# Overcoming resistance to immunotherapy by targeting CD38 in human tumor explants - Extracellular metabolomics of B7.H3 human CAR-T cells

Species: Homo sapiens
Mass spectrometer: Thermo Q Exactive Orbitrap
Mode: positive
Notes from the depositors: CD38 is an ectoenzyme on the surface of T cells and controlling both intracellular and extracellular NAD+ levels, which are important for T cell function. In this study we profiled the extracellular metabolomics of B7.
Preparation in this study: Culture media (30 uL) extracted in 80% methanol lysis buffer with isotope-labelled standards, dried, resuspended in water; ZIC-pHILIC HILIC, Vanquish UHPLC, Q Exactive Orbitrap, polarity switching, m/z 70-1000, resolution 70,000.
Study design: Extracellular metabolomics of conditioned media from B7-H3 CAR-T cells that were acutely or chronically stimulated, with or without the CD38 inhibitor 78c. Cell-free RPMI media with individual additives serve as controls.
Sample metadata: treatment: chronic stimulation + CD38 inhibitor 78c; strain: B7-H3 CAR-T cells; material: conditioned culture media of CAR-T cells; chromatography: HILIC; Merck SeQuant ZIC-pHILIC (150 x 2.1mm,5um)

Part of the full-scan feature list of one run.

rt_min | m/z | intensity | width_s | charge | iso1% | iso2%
3.42 | 265.118 | 3.6e5 | 31 | - | - | -
3.43 | 245.150 | 1.3e6 | 20 | - | - | -
3.43 | 272.061 | 1.0e6 | 12 | - | - | -
3.43 | 430.099 | 6.1e5 | 8 | - | - | -
3.43 | 185.083 | 4.8e5 | 8 | - | - | -
3.43 | 254.064 | 3.7e5 | 14 | - | - | -
3.45 | 127.082 | 2.7e6 | 6 | - | - | -
3.45 | 326.125 | 2.2e6 | 9 | 1 | 11 | -
3.45 | 234.079 | 9.0e5 | 26 | - | - | -
3.45 | 120.068 | 5.4e5 | 12 | - | - | -
3.45 | 325.130 | 5.0e5 | 8 | - | - | -
3.47 | 343.131 | 1.8e6 | 9 | 1 | 16 | -
3.47 | 221.104 | 1.0e6 | 19 | - | - | -
3.47 | 258.097 | 9.5e5 | 16 | - | - | -
3.47 | 274.092 | 8.2e5 | 16 | - | - | -
3.47 | 121.076 | 7.4e5 | 30 | - | - | -
3.47 | 112.051 | 6.7e5 | 21 | - | - | -
3.47 | 160.133 | 6.5e5 | 14 | - | - | -
3.47 | 154.086 | 5.4e5 | 25 | - | - | -
3.47 | 277.016 | 4.5e5 | 9 | - | - | -
3.47 | 185.100 | 3.9e5 | 10 | - | - | -
3.47 | 155.093 | 3.5e5 | 10 | - | - | -
3.49 | 207.074 | 2.7e6 | 15 | 1 | 10 | -
3.49 | 150.076 | 2.1e6 | 7 | - | - | -
3.49 | 185.084 | 6.3e5 | 15 | - | - | -
3.49 | 205.064 | 6.1e5 | 22 | - | - | -
3.51 | 285.125 | 2.5e6 | 9 | - | - | -
3.51 | 127.126 | 1.9e6 | 12 | - | - | -
3.51 | 154.061 | 1.0e6 | 15 | - | - | -
3.51 | 120.056 | 5.9e5 | 12 | - | - | -
3.51 | 256.082 | 5.4e5 | 15 | - | - | -
3.51 | 150.066 | 4.6e5 | 22 | - | - | -
3.51 | 346.150 | 4.6e5 | 13 | - | - | -
3.51 | 342.134 | 4.2e5 | 8 | - | - | -
3.53 | 222.097 | 2.9e6 | 15 | 1 | 12 | -
3.53 | 242.114 | 2.8e6 | 37 | - | - | -
3.53 | 257.113 | 1.7e6 | 21 | - | - | -
3.53 | 171.093 | 1.6e6 | 17 | - | - | -
3.53 | 289.103 | 1.1e6 | 15 | - | - | -
3.53 | 144.066 | 1.1e6 | 15 | - | - | -
